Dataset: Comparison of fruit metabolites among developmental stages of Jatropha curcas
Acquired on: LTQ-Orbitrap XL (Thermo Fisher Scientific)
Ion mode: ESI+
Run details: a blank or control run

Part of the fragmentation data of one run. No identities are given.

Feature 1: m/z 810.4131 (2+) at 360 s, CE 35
308.242  4; 456.163  3; 666.095  22; 666.991  4; 680.073  77;
681.048  18; 722.627  21; 723.657  7; 727.725  3; 728.589  4;
736.351  97; 737.125  100; 788.161  26; 789.095  6; 793.093  9;
793.900  5; 801.801  47; 802.585  10; 994.436  6; 995.455  4;
1065.463  12; 1066.424  8; 1164.451  34; 1165.490  18; 1166.523  6;
1221.475  12; 1222.466  8; 1223.525  4

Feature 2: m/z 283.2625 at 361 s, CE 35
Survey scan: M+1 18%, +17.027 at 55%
93.048  5; 97.087  8; 99.071  2; 107.033  7; 111.090  5;
121.077  12; 123.089  9; 125.105  3; 134.078  2; 137.108  7;
141.149  2; 151.178  8; 155.094  3; 163.160  12; 165.205  8;
169.074  4; 177.187  6; 183.092  3; 185.074  2; 191.181  6;
213.199  2; 222.974  2; 224.959  4; 241.174  5; 247.230  56;
255.094  3; 265.202  100; 267.011  6

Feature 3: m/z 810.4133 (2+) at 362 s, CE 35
308.245  4; 439.169  4; 456.119  4; 666.047  22; 679.815  46;
680.523  51; 681.517  4; 722.327  12; 723.087  13; 727.811  6;
736.366  100; 737.074  85; 737.941  6; 787.951  18; 788.584  12;
792.726  4; 793.442  10; 794.148  4; 801.766  23; 994.379  7;
995.435  5; 1065.453  12; 1066.386  7; 1164.509  33; 1165.568  18;
1166.521  6; 1221.488  12; 1222.544  11

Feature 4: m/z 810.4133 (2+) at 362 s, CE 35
308.202  4; 456.179  5; 665.826  12; 666.434  8; 667.308  4;
679.796  38; 680.514  43; 681.352  6; 722.934  20; 727.659  5;
728.603  4; 736.319  77; 737.015  100; 737.996  10; 787.893  14;
788.552  15; 792.927  4; 793.573  7; 801.777  40; 802.543  10;
994.328  5; 1065.409  11; 1066.531  7; 1164.417  26; 1165.508  18;
1166.570  6; 1221.476  12; 1222.570  6

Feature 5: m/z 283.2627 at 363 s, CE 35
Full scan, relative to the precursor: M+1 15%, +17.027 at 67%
91.031  2; 93.020  5; 95.082  25; 97.020  8; 99.096  2;
113.141  1; 121.165  14; 125.119  2; 129.168  1; 134.145  2;
135.174  26; 137.171  5; 139.171  2; 141.091  2; 151.050  7;
155.080  4; 165.168  9; 169.060  6; 181.138  2; 183.157  2;
191.236  6; 225.158  3; 237.146  2; 240.983  5; 253.294  2;
255.026  3; 265.198  100; 266.939  6

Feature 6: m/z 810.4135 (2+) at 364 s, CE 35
308.156  3; 538.225  3; 666.200  23; 679.861  56; 680.570  43;
681.603  4; 722.478  9; 723.144  13; 727.619  4; 728.437  5;
736.352  100; 737.120  88; 787.853  13; 788.592  14; 792.766  4;
793.547  13; 801.745  21; 802.474  3; 994.409  7; 995.462  4;
1065.418  11; 1066.454  7; 1164.515  24; 1165.457  17; 1166.552  4;
1221.496  10; 1222.535  8; 1223.538  3

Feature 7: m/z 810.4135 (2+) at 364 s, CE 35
308.221  3; 439.141  2; 456.233  3; 666.135  13; 679.803  23;
680.517  31; 681.638  4; 722.322  6; 722.932  6; 727.799  3;
736.620  100; 737.621  21; 787.923  12; 788.656  9; 793.110  3;
793.864  3; 794.666  2; 801.362  5; 802.045  29; 994.468  4;
995.379  3; 1065.400  7; 1066.423  4; 1164.510  19; 1165.503  13;
1166.456  3; 1221.571  6; 1222.494  5

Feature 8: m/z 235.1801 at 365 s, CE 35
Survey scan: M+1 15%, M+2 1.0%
86.078  100; 87.052  7; 151.036  4; 166.104  25; 167.157  2;
179.070  1; 194.973  1; 219.227  2; 221.130  3

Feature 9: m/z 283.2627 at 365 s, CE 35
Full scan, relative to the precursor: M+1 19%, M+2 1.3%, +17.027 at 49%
83.094  2; 93.049  4; 95.054  21; 97.121  7; 107.073  7;
109.124  17; 111.081  5; 121.147  13; 123.079  9; 125.092  3;
135.078  31; 137.149  5; 139.035  2; 151.128  6; 155.049  4;
163.113  9; 165.072  6; 169.108  5; 177.149  6; 183.185  3;
191.171  6; 205.179  2; 224.935  3; 237.249  3; 241.097  5;
247.239  59; 265.166  100; 267.154  5

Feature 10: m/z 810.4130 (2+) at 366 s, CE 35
308.198  3; 456.232  2; 538.338  2; 666.079  14; 667.060  3;
680.086  60; 681.069  12; 722.365  6; 723.234  10; 727.473  3;
728.374  3; 736.551  100; 737.519  22; 788.098  16; 789.018  4;
793.238  6; 794.120  3; 801.833  14; 802.605  2; 994.330  4;
1065.397  9; 1066.582  4; 1164.567  18; 1165.528  11; 1166.472  3;
1221.449  7; 1222.422  5; 1223.450  2

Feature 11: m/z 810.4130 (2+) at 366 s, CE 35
439.293  4; 665.812  13; 666.605  14; 679.812  43; 680.507  51;
681.556  7; 722.571  21; 723.591  4; 727.638  5; 728.343  4;
736.382  100; 737.071  91; 738.080  10; 788.054  26; 789.180  5;
793.307  8; 794.175  7; 801.836  42; 802.536  16; 994.408  7;
1065.463  12; 1066.560  7; 1164.412  29; 1165.529  16; 1166.580  6;
1221.461  14; 1222.463  8; 1223.513  4

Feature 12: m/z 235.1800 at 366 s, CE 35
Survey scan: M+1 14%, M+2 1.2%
86.084  100; 87.072  6; 151.133  3; 166.056  24; 167.181  2;
179.118  1; 194.815  3; 217.140  1; 219.071  1; 221.104  2

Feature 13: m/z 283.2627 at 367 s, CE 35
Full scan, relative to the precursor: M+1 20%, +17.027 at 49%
93.077  4; 95.041  23; 97.096  6; 99.134  3; 109.045  18;
111.053  4; 121.152  14; 123.091  10; 125.085  3; 135.110  25;
137.102  7; 149.185  17; 151.121  8; 153.122  2; 155.145  4;
163.166  10; 165.120  7; 169.076  5; 177.152  9; 183.158  3;
191.223  6; 225.110  3; 237.144  2; 239.155  2; 241.217  4;
247.232  57; 265.164  100; 267.197  3

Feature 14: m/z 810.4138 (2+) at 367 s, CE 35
308.190  3; 456.258  2; 538.296  2; 555.260  2; 666.098  13;
666.857  2; 679.844  33; 680.668  27; 722.522  14; 723.456  4;
727.834  5; 728.592  2; 736.547  100; 737.506  19; 788.089  16;
789.108  3; 792.746  3; 793.535  6; 794.538  2; 801.787  18;
994.389  5; 1065.436  8; 1066.439  5; 1164.506  21; 1165.457  14;
1166.521  4; 1221.508  7; 1222.516  6

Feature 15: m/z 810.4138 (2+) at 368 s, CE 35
308.195  5; 439.240  4; 538.340  3; 666.052  21; 666.959  6;
680.053  74; 681.103  19; 722.414  11; 723.216  14; 727.749  5;
736.384  100; 737.064  95; 738.111  8; 787.877  18; 788.645  18;
793.109  7; 794.042  6; 801.785  37; 802.473  13; 994.370  7;
995.452  4; 1065.418  13; 1066.441  8; 1164.422  32; 1165.472  23;
1166.538  7; 1221.469  10; 1222.570  9

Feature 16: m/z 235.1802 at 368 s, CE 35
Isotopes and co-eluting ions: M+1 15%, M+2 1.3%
86.036  100; 87.062  6; 151.128  3; 166.069  24; 167.217  3;
179.153  1; 194.973  1; 219.071  2; 221.097  1

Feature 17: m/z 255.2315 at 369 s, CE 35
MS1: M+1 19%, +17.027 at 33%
79.084  4; 81.037  17; 85.096  4; 93.086  4; 97.101  10;
99.109  3; 107.121  4; 109.139  16; 111.014  6; 113.120  4;
121.161  18; 123.136  22; 125.000  3; 127.128  5; 137.068  12;
139.037  2; 141.038  9; 155.085  3; 163.151  13; 171.151  2;
177.157  5; 194.927  3; 209.057  2; 212.963  4; 219.144  50;
225.226  3; 226.937  2; 237.174  100

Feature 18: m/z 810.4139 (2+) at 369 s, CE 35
308.237  6; 456.160  4; 538.273  3; 666.071  19; 667.021  4;
680.103  84; 680.971  15; 722.696  26; 727.697  5; 728.569  4;
736.343  100; 737.156  91; 788.117  26; 789.096  5; 793.093  7;
794.030  7; 801.800  24; 802.438  4; 994.353  7; 1065.541  13;
1066.506  8; 1164.483  32; 1165.534  21; 1166.574  6; 1221.513  14;
1222.589  5; 1223.600  4; 1358.624  3

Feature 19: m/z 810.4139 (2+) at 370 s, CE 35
308.179  2; 439.163  2; 456.234  3; 538.250  2; 555.190  2;
666.134  12; 667.064  2; 680.069  45; 681.074  12; 722.609  11;
723.725  4; 727.823  3; 736.581  100; 737.599  26; 788.099  12;
789.136  5; 793.153  4; 794.033  2; 801.916  36; 994.406  5;
995.428  2; 1065.405  8; 1066.472  5; 1164.452  20; 1165.414  13;
1166.519  4; 1221.603  6; 1222.573  6

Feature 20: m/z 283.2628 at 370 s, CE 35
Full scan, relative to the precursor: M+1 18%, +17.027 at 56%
81.041  2; 83.096  2; 85.096  2; 93.132  6; 95.129  24;
97.007  7; 107.133  8; 109.130  18; 111.067  5; 121.156  13;
123.119  9; 135.100  25; 137.175  6; 149.191  19; 151.144  6;
155.059  2; 165.109  6; 169.062  5; 177.150  7; 183.118  2;
205.210  2; 224.911  4; 237.191  2; 241.027  6; 247.235  56;
253.171  2; 265.167  100; 266.980  7

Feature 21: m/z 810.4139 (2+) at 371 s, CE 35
308.198  2; 666.197  12; 679.825  25; 680.489  31; 681.451  4;
722.392  6; 723.024  7; 727.618  4; 728.493  3; 736.602  100;
737.537  16; 788.091  18; 789.047  4; 792.934  3; 793.749  4;
801.833  13; 802.572  3; 994.341  3; 995.336  2; 1065.393  8;
1066.503  5; 1164.484  17; 1165.466  10; 1166.580  4; 1221.548  7;
1222.569  6; 1223.586  2; 1358.598  2

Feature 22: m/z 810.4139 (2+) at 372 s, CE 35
308.130  4; 456.255  4; 538.200  3; 666.056  19; 667.034  4;
680.084  79; 681.037  15; 722.363  9; 723.095  11; 727.726  3;
736.268  87; 737.069  100; 738.011  8; 787.851  13; 788.608  16;
793.133  7; 794.086  7; 801.807  43; 802.514  10; 994.370  7;
995.512  4; 1065.433  12; 1066.443  8; 1164.432  29; 1165.508  19;
1166.534  6; 1221.481  15; 1222.564  9

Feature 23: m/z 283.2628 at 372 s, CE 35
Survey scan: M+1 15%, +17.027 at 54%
85.017  2; 93.027  4; 95.059  21; 97.087  6; 107.064  7;
109.093  18; 111.037  5; 121.062  12; 123.136  7; 125.146  2;
134.090  2; 135.130  24; 137.012  5; 139.114  2; 151.075  7;
155.114  3; 163.207  10; 165.155  6; 169.077  6; 177.155  5;
191.209  5; 223.045  2; 224.918  3; 237.159  3; 240.950  4;
247.232  54; 265.203  100; 267.114  7

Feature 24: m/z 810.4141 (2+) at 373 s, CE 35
308.269  3; 456.168  2; 666.146  11; 667.180  2; 679.897  36;
680.560  28; 681.652  2; 722.638  13; 723.557  2; 727.814  4;
736.575  100; 737.568  16; 787.836  10; 788.592  11; 792.861  2;
793.534  7; 801.739  13; 802.504  2; 994.356  4; 995.472  3;
1065.484  7; 1066.503  4; 1164.488  19; 1165.510  11; 1166.581  3;
1221.475  7; 1222.593  6; 1223.567  2

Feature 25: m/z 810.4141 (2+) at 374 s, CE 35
308.211  2; 456.205  2; 666.070  11; 666.886  2; 679.875  27;
680.617  28; 681.663  3; 722.384  7; 723.167  8; 727.773  3;
736.562  100; 737.573  25; 788.077  14; 788.951  4; 789.584  3;
793.149  3; 793.862  3; 801.336  3; 802.021  28; 994.354  4;
995.433  2; 1065.418  6; 1066.411  5; 1164.592  17; 1165.542  11;
1166.539  3; 1221.502  6; 1222.566  4

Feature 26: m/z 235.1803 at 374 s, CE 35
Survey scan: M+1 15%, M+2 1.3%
86.074  100; 87.057  6; 151.062  3; 166.081  26; 167.183  2;
194.956  2; 219.218  1; 221.061  3

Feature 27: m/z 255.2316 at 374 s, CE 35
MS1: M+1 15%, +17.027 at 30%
81.060  16; 83.059  5; 85.042  4; 93.106  4; 95.055  16;
97.083  10; 99.096  4; 107.096  4; 109.060  14; 111.053  4;
113.125  3; 121.093  19; 123.147  19; 125.126  3; 127.034  6;
135.164  24; 137.181  9; 139.097  2; 149.130  18; 155.120  2;
177.219  5; 195.081  3; 199.083  3; 209.067  3; 213.059  4;
219.185  53; 225.219  4; 237.174  100

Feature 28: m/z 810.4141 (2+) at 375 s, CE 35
308.232  3; 439.125  2; 456.218  3; 666.114  15; 667.039  4;
680.059  55; 681.038  10; 722.628  15; 723.462  4; 727.688  3;
728.501  3; 735.896  3; 736.565  100; 737.527  21; 787.829  12;
788.440  6; 789.042  3; 793.247  7; 794.204  3; 801.864  21;
994.549  3; 1065.512  8; 1066.505  5; 1164.429  19; 1165.460  12;
1166.478  4; 1221.467  8; 1222.594  6

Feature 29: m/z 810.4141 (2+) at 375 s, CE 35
308.230  2; 456.257  3; 538.196  2; 665.787  8; 666.542  8;
679.772  25; 680.390  20; 681.091  8; 722.617  13; 723.491  4;
727.678  3; 728.512  3; 736.605  100; 737.558  18; 788.096  15;
788.891  4; 793.241  5; 793.933  3; 801.957  36; 994.416  5;
995.459  2; 1065.451  8; 1066.468  4; 1164.520  19; 1165.485  12;
1166.455  3; 1221.501  7; 1222.546  6

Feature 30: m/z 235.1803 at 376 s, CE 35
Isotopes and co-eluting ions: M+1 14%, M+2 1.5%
86.043  100; 87.069  6; 151.064  3; 166.049  22; 167.141  2;
195.010  2; 218.150  1; 219.199  1; 221.000  3

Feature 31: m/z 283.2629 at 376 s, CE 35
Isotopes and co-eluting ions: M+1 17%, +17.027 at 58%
81.106  1; 83.009  3; 91.064  2; 93.102  4; 95.051  22;
107.139  6; 111.095  5; 121.165  14; 123.046  9; 134.119  2;
137.107  5; 151.114  9; 155.134  3; 163.100  10; 167.104  2;
169.105  4; 177.120  6; 207.113  2; 209.193  2; 213.246  2;
224.885  3; 237.291  2; 239.226  2; 241.088  4; 247.255  56;
253.253  2; 265.175  100; 267.036  6

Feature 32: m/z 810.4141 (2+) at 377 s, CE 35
308.201  4; 456.259  3; 538.334  3; 666.126  20; 667.037  3;
680.114  82; 681.105  15; 722.624  19; 723.582  4; 727.762  5;
736.388  94; 737.091  100; 787.848  17; 788.646  13; 793.162  9;
794.053  6; 801.405  6; 802.014  16; 994.365  9; 995.525  3;
1065.402  12; 1066.482  8; 1164.517  29; 1165.531  16; 1166.623  7;
1221.557  11; 1222.457  10; 1223.414  3

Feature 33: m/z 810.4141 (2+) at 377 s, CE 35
308.124  2; 456.223  2; 555.247  2; 665.830  7; 666.583  6;
679.796  25; 680.596  32; 722.433  6; 723.102  6; 727.808  4;
736.604  100; 737.549  18; 787.866  10; 788.613  11; 793.165  4;
794.077  3; 801.805  24; 802.522  5; 994.470  5; 995.468  2;
1065.555  8; 1066.490  5; 1164.419  18; 1165.476  12; 1166.539  5;
1221.445  7; 1222.513  5; 1223.590  3

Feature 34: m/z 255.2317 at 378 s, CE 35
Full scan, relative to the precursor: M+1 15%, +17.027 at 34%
81.051  17; 83.106  4; 85.081  3; 93.110  4; 97.010  9;
99.049  3; 107.063  4; 109.104  13; 111.083  5; 113.076  3;
121.054  20; 123.136  17; 125.101  3; 127.081  6; 135.142  23;
139.068  2; 141.084  7; 153.157  2; 155.141  3; 163.207  14;
177.201  3; 209.164  3; 210.994  3; 213.080  3; 213.998  3;
219.214  47; 225.267  5; 237.125  100

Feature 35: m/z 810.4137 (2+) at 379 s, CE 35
308.115  3; 439.171  2; 456.175  4; 665.827  7; 666.571  10;
679.790  30; 680.511  30; 681.399  3; 722.687  12; 723.607  4;
727.663  3; 728.485  3; 736.581  100; 737.534  22; 788.045  14;
788.978  5; 793.151  4; 793.928  4; 801.782  15; 802.457  2;
994.408  4; 1065.485  9; 1066.413  3; 1164.478  17; 1165.550  13;
1166.575  4; 1221.586  6; 1222.683  5

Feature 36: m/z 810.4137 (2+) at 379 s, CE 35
308.176  3; 456.224  2; 538.275  2; 665.827  8; 666.545  8;
680.065  50; 681.084  9; 722.640  12; 723.541  4; 727.690  2;
736.607  100; 737.567  26; 788.098  12; 788.958  5; 793.341  5;
794.098  3; 801.495  6; 802.139  24; 994.385  4; 995.460  2;
1065.486  7; 1066.530  4; 1164.467  16; 1165.471  12; 1166.520  5;
1221.478  7; 1222.545  5; 1223.645  2

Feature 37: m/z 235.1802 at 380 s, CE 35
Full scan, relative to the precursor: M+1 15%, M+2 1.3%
86.063  100; 87.076  6; 151.034  3; 166.077  21; 167.128  2;
179.143  1; 194.804  2; 219.274  2; 221.168  2

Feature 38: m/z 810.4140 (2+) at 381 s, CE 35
308.190  3; 456.167  2; 538.244  2; 666.034  12; 667.007  4;
680.068  48; 681.025  10; 722.684  14; 723.636  2; 728.180  5;
736.560  100; 737.472  19; 787.776  8; 788.502  9; 789.368  2;
793.074  5; 793.820  3; 794.504  2; 801.954  13; 994.504  4;
1065.443  8; 1066.424  5; 1067.556  2; 1164.473  20; 1165.570  10;
1166.530  4; 1221.484  7; 1222.650  5

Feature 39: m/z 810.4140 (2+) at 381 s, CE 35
308.219  4; 439.102  4; 538.312  4; 666.058  18; 667.156  3;
679.900  53; 680.594  43; 681.633  4; 722.645  21; 723.587  7;
727.555  3; 728.386  4; 736.367  92; 737.065  100; 738.031  8;
787.781  15; 788.521  17; 793.167  8; 794.075  8; 801.928  51;
994.464  7; 1065.478  12; 1066.438  6; 1164.539  28; 1165.593  16;
1166.544  6; 1221.505  12; 1222.602  8

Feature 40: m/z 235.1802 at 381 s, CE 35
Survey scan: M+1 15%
86.052  100; 151.101  3; 166.107  23; 167.095  2; 195.035  2;
219.205  2; 221.121  2

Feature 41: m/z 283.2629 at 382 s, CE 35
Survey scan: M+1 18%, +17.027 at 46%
81.080  2; 91.084  2; 99.077  2; 107.085  7; 109.149  16;
111.153  5; 121.116  14; 123.148  8; 125.080  2; 135.158  27;
139.075  2; 151.190  7; 153.122  2; 155.091  4; 165.169  7;
167.204  2; 169.029  6; 177.190  8; 183.014  3; 191.208  5;
205.220  2; 222.928  2; 225.075  3; 241.164  5; 247.200  59;
255.055  2; 265.235  100; 267.002  8

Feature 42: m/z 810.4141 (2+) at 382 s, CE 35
308.172  2; 456.102  3; 665.984  14; 666.987  2; 671.231  2;
680.067  50; 680.925  9; 681.544  3; 722.381  7; 722.995  5;
723.699  2; 727.622  3; 736.603  100; 737.575  15; 787.854  10;
788.510  9; 789.386  2; 793.680  7; 794.893  2; 801.754  13;
994.365  4; 1065.419  10; 1066.373  4; 1164.491  16; 1165.458  12;
1166.505  4; 1221.538  8; 1222.645  6

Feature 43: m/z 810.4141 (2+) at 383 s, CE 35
308.202  4; 666.066  22; 667.078  4; 679.897  51; 680.593  42;
681.558  5; 722.624  20; 723.606  4; 727.702  6; 736.358  100;
736.962  74; 737.591  33; 787.864  15; 788.477  13; 789.208  6;
793.117  10; 793.935  5; 801.786  41; 802.485  15; 994.464  7;
995.447  4; 1065.471  14; 1066.487  7; 1164.470  31; 1165.441  17;
1166.510  6; 1221.534  13; 1222.638  8

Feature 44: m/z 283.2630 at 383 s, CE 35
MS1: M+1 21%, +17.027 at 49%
83.049  2; 93.050  4; 95.065  20; 107.050  5; 109.118  17;
111.151  5; 121.159  12; 123.163  9; 125.138  3; 135.066  23;
149.185  19; 151.180  6; 153.125  2; 155.078  2; 163.137  8;
165.188  6; 169.026  5; 177.164  7; 183.163  2; 191.147  6;
209.209  2; 223.105  3; 225.211  3; 237.192  2; 240.989  3;
247.247  50; 265.170  100; 266.967  8

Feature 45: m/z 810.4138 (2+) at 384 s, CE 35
308.196  4; 439.145  3; 456.287  3; 538.329  3; 665.842  12;
666.555  10; 680.046  79; 681.108  12; 722.401  11; 723.191  14;
727.728  7; 728.528  3; 736.391  100; 737.158  94; 788.128  23;
788.894  4; 793.146  9; 793.965  5; 801.855  23; 994.404  5;
995.421  4; 1065.410  13; 1066.467  7; 1164.422  28; 1165.440  19;
1166.546  7; 1221.536  11; 1222.604  8

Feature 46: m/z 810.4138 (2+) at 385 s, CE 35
308.272  2; 456.152  2; 666.098  10; 667.012  3; 680.049  45;
681.102  11; 722.682  12; 723.612  4; 728.088  2; 736.637  100;
737.611  19; 780.351  2; 788.087  15; 789.044  4; 793.215  6;
794.049  3; 801.980  32; 994.389  3; 995.353  2; 1065.493  7;
1066.526  5; 1067.532  2; 1164.457  17; 1165.458  10; 1166.523  4;
1221.480  7; 1222.531  5; 1223.597  2

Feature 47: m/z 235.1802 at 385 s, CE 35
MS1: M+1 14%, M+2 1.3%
86.039  100; 87.052  7; 151.116  3; 166.027  24; 167.135  2;
178.983  1; 195.000  2; 217.127  1; 219.230  2; 221.095  2

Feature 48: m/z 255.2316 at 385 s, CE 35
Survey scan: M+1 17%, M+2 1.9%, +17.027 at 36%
79.042  3; 81.035  17; 83.116  5; 85.025  4; 93.102  3;
95.077  20; 97.099  8; 99.073  3; 107.068  5; 109.104  14;
113.131  3; 121.145  18; 125.118  3; 127.015  5; 135.088  26;
137.114  12; 139.151  3; 140.960  8; 151.058  3; 153.115  3;
155.157  2; 163.183  12; 185.129  3; 194.972  3; 213.216  4;
219.198  49; 225.239  4; 237.106  100

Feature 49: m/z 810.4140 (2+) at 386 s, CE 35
308.137  4; 456.226  3; 538.185  3; 666.130  21; 666.944  4;
680.075  78; 681.055  13; 722.624  21; 727.771  5; 728.510  3;
736.348  100; 737.130  86; 788.133  20; 789.017  8; 793.229  9;
794.042  4; 801.833  20; 802.608  3; 994.412  7; 995.526  5;
1065.530  12; 1066.428  7; 1164.561  25; 1165.479  18; 1166.507  7;
1221.565  12; 1222.523  8; 1223.469  4

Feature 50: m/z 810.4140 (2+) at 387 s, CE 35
308.254  3; 456.234  3; 666.045  15; 666.993  3; 680.083  68;
681.081  12; 681.912  3; 722.389  9; 723.065  11; 728.143  4;
736.325  76; 737.188  100; 788.083  25; 789.005  6; 792.891  4;
793.631  8; 801.969  45; 994.357  5; 995.504  4; 1065.392  11;
1066.451  7; 1067.483  3; 1164.469  27; 1165.544  16; 1166.516  4;
1221.473  10; 1222.598  8; 1358.584  2

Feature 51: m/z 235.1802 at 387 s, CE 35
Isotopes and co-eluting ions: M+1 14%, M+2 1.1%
86.054  100; 87.089  6; 151.154  4; 166.067  23; 167.105  3;
179.124  1; 195.003  1; 217.098  1; 219.121  1; 220.968  3
